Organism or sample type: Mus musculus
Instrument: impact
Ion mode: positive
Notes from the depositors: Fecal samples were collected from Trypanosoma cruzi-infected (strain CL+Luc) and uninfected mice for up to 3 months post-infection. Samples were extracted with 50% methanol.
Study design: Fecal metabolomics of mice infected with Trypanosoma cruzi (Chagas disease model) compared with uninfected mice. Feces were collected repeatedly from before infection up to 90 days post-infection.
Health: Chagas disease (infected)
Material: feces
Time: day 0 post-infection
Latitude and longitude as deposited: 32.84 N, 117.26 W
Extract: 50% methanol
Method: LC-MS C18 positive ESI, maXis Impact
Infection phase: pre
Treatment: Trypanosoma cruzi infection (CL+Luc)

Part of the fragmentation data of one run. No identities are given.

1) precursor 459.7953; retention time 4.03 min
strong (>30%): 86.1024 185.1689 229.1581 110.0771 213.1638 199.1835
medium (5-30%): 245.1915 227.1792 150.0629 120.0862 133.0374 351.1793 252.1145 237.1393 206.1213 130.0918 458.2765 457.2351 186.1740 104.0581 72.0876 230.1607 166.0651 161.1346 111.0805 126.0960 136.0828 159.0913

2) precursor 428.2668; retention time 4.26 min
strong (>30%): 384.2759 149.1374
medium (5-30%): 85.0350 385.2795 361.2228 205.1624 223.1727 147.1213 109.1068 177.1681 144.1070 107.0908 187.1529 123.1222 121.1053 325.2064 151.1162 150.1398 163.1525 133.1058 165.0965 131.0776
weak (<5%): 159.0956 93.0758 125.0999 145.1070 175.1171 247.0889

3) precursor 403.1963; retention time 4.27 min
strong (>30%): 331.1757 403.1963
medium (5-30%): 332.1790 345.1928 273.1700 226.0910
weak (<5%): 120.0857 145.1063 137.0626 357.1700 161.1405 149.0629 273.1356 119.0917 93.0757 187.1509 173.1346 159.0906 159.1205 310.0285 311.0971 333.1839 162.1161 371.1190 180.1124 95.0905 121.1033 231.1159

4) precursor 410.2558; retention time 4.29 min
strong (>30%): 410.2557 123.0486 249.1524 85.0340
medium (5-30%): 351.1852 177.0581 221.1581 144.1068 149.0645 163.0794 250.1554 147.0483 145.0329 267.1628 137.0638 393.2303 124.0517 86.0377
weak (<5%): 352.1852 231.1393 408.2530 349.2393 147.0850 251.1579 222.1624 185.1358 159.1178 165.0972

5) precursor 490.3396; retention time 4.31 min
strong (>30%): 490.3385
medium (5-30%): 120.0861 293.2124 85.0350 275.2026 233.1674 144.1065 86.1024 121.1077 185.1704 116.0751 265.2181 410.2567 261.1629 109.1064 135.1209
weak (<5%): 294.2193 247.2081 131.0886 133.1058 249.1503 367.1788 279.1731 213.1649 276.2067 359.2231 145.1066 81.0759

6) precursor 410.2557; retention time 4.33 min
strong (>30%): 387.0776 369.0681 410.2567 249.1520 123.0497 408.2760 85.0342
medium (5-30%): 177.0590 147.0489 388.0828 370.0687 144.1066 149.0648 393.2259 351.1829 392.3322 221.1553 349.2353 145.0328 163.0809 147.0823 391.2092 95.0899 121.1069 100.0811 327.0529 315.0597 137.0995

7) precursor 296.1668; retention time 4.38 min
strong (>30%): 124.0811 285.1647 211.1271 110.0653 164.0768 125.0881 136.0806
medium (5-30%): 225.1434 212.1342 270.1410 269.1343 283.1452 286.1665 180.1059 271.1464 121.1043 119.0897 107.0550 162.1151 95.0915 159.1170 171.0374 284.1568 91.0588 96.0861 279.1550 223.1215 133.1066

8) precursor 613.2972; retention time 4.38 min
strong (>30%): 365.1498 613.3022 343.1687 536.2379 591.3206
medium (5-30%): 366.1555 490.2336 344.1720 537.2411 592.3238 462.2698 321.1611 506.2000 491.2393 593.3288 325.1551 313.1537 554.2466 467.2436 202.0892 210.0792 463.2727 538.2390 502.2619 148.0087 367.1637 520.2698 567.3193

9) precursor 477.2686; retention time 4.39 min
strong (>30%): 477.2696 405.2486
medium (5-30%): 351.1872 369.1978 406.2541 333.1768 451.1713 144.1082 352.1919 475.2636 159.1230 85.0337 475.3056 433.1626 247.0899 199.1532 121.1062 123.1213 120.0853
weak (<5%): 147.1219 434.1662 253.1197 370.1966 337.2589 109.1065 110.0774 119.0898 131.0935

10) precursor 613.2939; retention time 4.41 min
strong (>30%): 365.1487 613.3005 536.2385 343.1682 207.1173 235.1113 136.0800 462.2688
medium (5-30%): 591.3199 366.1519 120.0854 490.2323 148.0095 484.2535 337.2575 537.2404 469.2581 463.2742 334.1791 502.2612 520.2712 344.1721 592.3250 213.0916 395.2552 210.0778 321.1567 360.1576

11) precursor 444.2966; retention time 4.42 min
strong (>30%): 177.0585 444.2982
medium (5-30%): 145.0336 178.0629 110.0769 85.0334 375.2011 137.0664 253.1116 265.1842 267.1740 442.2776 187.1525 321.2098 283.2002 137.1010 249.1870 95.0918 70.0701 206.1212 149.1012 147.1210 250.1448 153.0955 121.1066 131.0907 144.1054 120.0850

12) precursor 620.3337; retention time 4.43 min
strong (>30%): 206.1215 277.1946 454.2722 472.2825 373.1781 455.2718
medium (5-30%): 520.2709 620.3355 502.2610 484.2506 207.1208 473.2855 148.0084 466.2339 278.1980 395.2574 136.0804 235.1106 250.1469 465.2259 503.2629 467.2429 521.2740 120.0865 464.2218 442.2711 485.2546 307.2032

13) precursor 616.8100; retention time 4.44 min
strong (>30%): 206.1220 454.2717 277.1942 472.2821 520.2709 484.2504 148.0083 502.2625 395.2566
medium (5-30%): 136.0813 373.1780 207.1181 365.1493 462.2695 455.2651 235.1115 521.2735 538.2766 536.2383 464.2184 250.1105 503.2631 522.2545 473.2840 120.0855 442.2708 250.1462 614.3021

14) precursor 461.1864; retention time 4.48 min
strong (>30%): 461.1865
medium (5-30%): 137.0637 364.1455 373.1501 384.1567 130.0541 372.1579 323.0971 304.1944 393.6608 148.0649 314.1105 393.1617 384.6561 438.6742 373.6505
weak (<5%): 459.2413 250.1503 459.2830 332.1214 120.0859 337.1157 187.1513 161.1378 116.0767 147.1216 350.1360 371.1499

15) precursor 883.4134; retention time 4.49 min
strong (>30%): 617.2515 323.0946 439.1893 618.2551
medium (5-30%): 589.2562 324.0986 422.1621 440.1924 315.1387 493.1974 250.1478 590.2589 883.4155 619.2581
weak (<5%): 298.1113 137.0644 267.1739 615.2378 423.1654 291.0699 437.1739 201.0591 494.2029 316.1413 591.2632 441.1947 421.1812 411.1948

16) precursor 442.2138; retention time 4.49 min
strong (>30%): 137.0653 323.0945 177.0600 250.1469
medium (5-30%): 439.1876 145.0334 267.1740 256.0655 440.2639 201.0587 422.1660 324.0967 291.0687 440.1889 298.1105 138.0679 179.0749 72.0888 375.2363 251.1504 127.0566 185.1370 131.0826 121.1073 159.1206 423.1602 227.0882 85.0335

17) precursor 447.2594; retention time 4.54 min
strong (>30%): 375.2376 447.2589
medium (5-30%): 376.2433 110.0764 445.2603 134.0333 351.1843 369.1982
weak (<5%): 137.0652 156.0818 136.0673 124.0808 133.0341 135.1214 145.1068 293.2152 253.1947 444.2952 213.1674 279.2367 404.2956 121.1071 157.1044 150.0659 271.2091 395.2991 123.1217 161.1375

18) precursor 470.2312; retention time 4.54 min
strong (>30%): 345.1476
medium (5-30%): 346.1517 468.3058 351.1883 156.0805 110.0764 369.2020 347.1620
weak (<5%): 317.1530 180.1068 367.1797 349.1712 333.1733 139.0563 422.3047 467.2830 145.1062 161.1385 423.3044 120.0873 327.1368 135.1217 277.2014 138.0630 137.0665 116.0761 468.2316 171.1204

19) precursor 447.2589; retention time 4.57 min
strong (>30%): 447.2597 375.2376
medium (5-30%): 376.2429 445.2574 136.0669 110.0767 156.0822 389.2581 293.2142
weak (<5%): 137.0661 271.2071 134.0316 369.1941 253.1995 107.0906 124.0802 109.1057 145.1054 131.0901 351.1884 147.1196 130.0710 91.0573 135.1218 159.1205 387.2118 251.1837 370.2049

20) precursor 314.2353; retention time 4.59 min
strong (>30%): 85.0342
medium (5-30%): 314.2355 153.1316 255.1619 109.1059 144.1082 135.1237 107.0913 119.0906 173.1371 133.1060 171.1171 81.0748 215.1249 93.0753 199.1528 111.1221
weak (<5%): 145.1077 210.1095 95.0925 120.0882 222.1013 105.0753 159.1232 177.0910 157.0193 131.0905 130.0540

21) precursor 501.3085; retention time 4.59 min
strong (>30%): 245.1683 217.1743 273.1628
medium (5-30%): 98.1013 116.0747 246.1723 134.1016 337.2533 126.0259 132.0853 462.2692 229.1607 208.0659 463.2688 319.2444 274.1657 171.1197 498.3185 86.1022 227.1501 218.1790 133.1060 159.0991 185.1355 211.1532 147.1235 145.1045 209.1333

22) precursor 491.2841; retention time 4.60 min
strong (>30%): 491.2850 419.2636
medium (5-30%): 420.2678 369.1960 233.1698 351.1865 489.3238
weak (<5%): 120.0862 261.1649 229.1579 465.2534 361.2221 86.1024 209.1343 245.1535 116.0765 424.2661 421.2759 352.1924 333.1757 147.1211 135.1209 454.2772 131.0900 370.2013 247.0906 121.1038 489.2158

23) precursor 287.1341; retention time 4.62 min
strong (>30%): 181.9843 199.9947 162.1170 85.0344 163.9730
medium (5-30%): 218.0026 147.1220 254.0039 144.1080 143.0896 103.0440 235.9936 203.1048 107.0902 131.0897 105.0760 119.0889 133.1071 109.1035 171.1204 247.0908 275.1308 201.9928 145.1065 213.0864 79.0625 253.1140
weak (<5%): 93.0766

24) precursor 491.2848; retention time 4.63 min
strong (>30%): 491.2854 419.2638
medium (5-30%): 367.1317 368.1378 420.2672 369.1964 405.1994 387.1879 233.1702 489.3245 351.1839 469.2160 349.1737 120.0870 423.2078 287.1672
weak (<5%): 258.1862 487.2272 245.1557 137.0642 333.1775 116.0761 369.1562 304.1931 86.1024 151.0421 247.0899 180.1103

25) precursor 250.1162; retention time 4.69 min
strong (>30%): 182.0539 134.0518
medium (5-30%): 165.0278 183.0574 167.0299 152.0618
weak (<5%): 184.0506 194.0513 109.0572 135.0524 140.0338 250.1150 107.0404

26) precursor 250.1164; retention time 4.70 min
strong (>30%): 182.0534 134.0508
medium (5-30%): 165.0277 194.0527 184.0510 167.0301 183.0560
weak (<5%): 152.0597 150.0092 250.1185

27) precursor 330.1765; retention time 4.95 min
strong (>30%): 225.1345 208.1739
medium (5-30%): 141.1329 139.0256 226.1837 209.1586 226.1388 330.1773 266.1613 270.1548
weak (<5%): 161.1381 105.0746 111.0320 227.1290 81.0768 110.0651 133.0697 96.0499 244.1400 123.1209 121.1056 107.0895 140.1455 97.0164 93.0764 224.1496 248.1700 91.0599

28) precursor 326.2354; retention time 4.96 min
strong (>30%): 86.1022 132.1072 133.1066 135.1218 225.1347 149.1376 159.1213
medium (5-30%): 324.2356 107.0907 177.1308 93.0755 79.0599 119.0914 131.0907 91.0599 105.0760 117.0743 121.1061 208.1743 151.1138 81.0752 135.0848 109.0686 83.0555 123.0856 153.1328 97.0711 95.0899

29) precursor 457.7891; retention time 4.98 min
strong (>30%): 389.2543 355.2627
medium (5-30%): 447.2427 431.2649 85.0332 159.1207 449.2731 161.1373 429.2289 133.1066 107.0919 135.1208 413.2643 411.2224 395.2464 371.2071 445.2047 137.1002 448.2437 387.2406 131.0896 351.1878 199.1525 147.1216 455.2427 173.1352 427.1956 432.2659

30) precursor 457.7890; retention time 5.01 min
strong (>30%): 389.2524 355.2653
medium (5-30%): 447.2422 147.1219 429.2349 159.1203 135.1203 363.2176 133.1071 199.1555 85.0344 455.2663 109.1040 431.2685 390.2570 351.1883 105.0767 455.2344 121.1058 95.0898 161.1378 81.0757 337.2581 369.2013 356.2715 131.0883 107.0909 149.1007
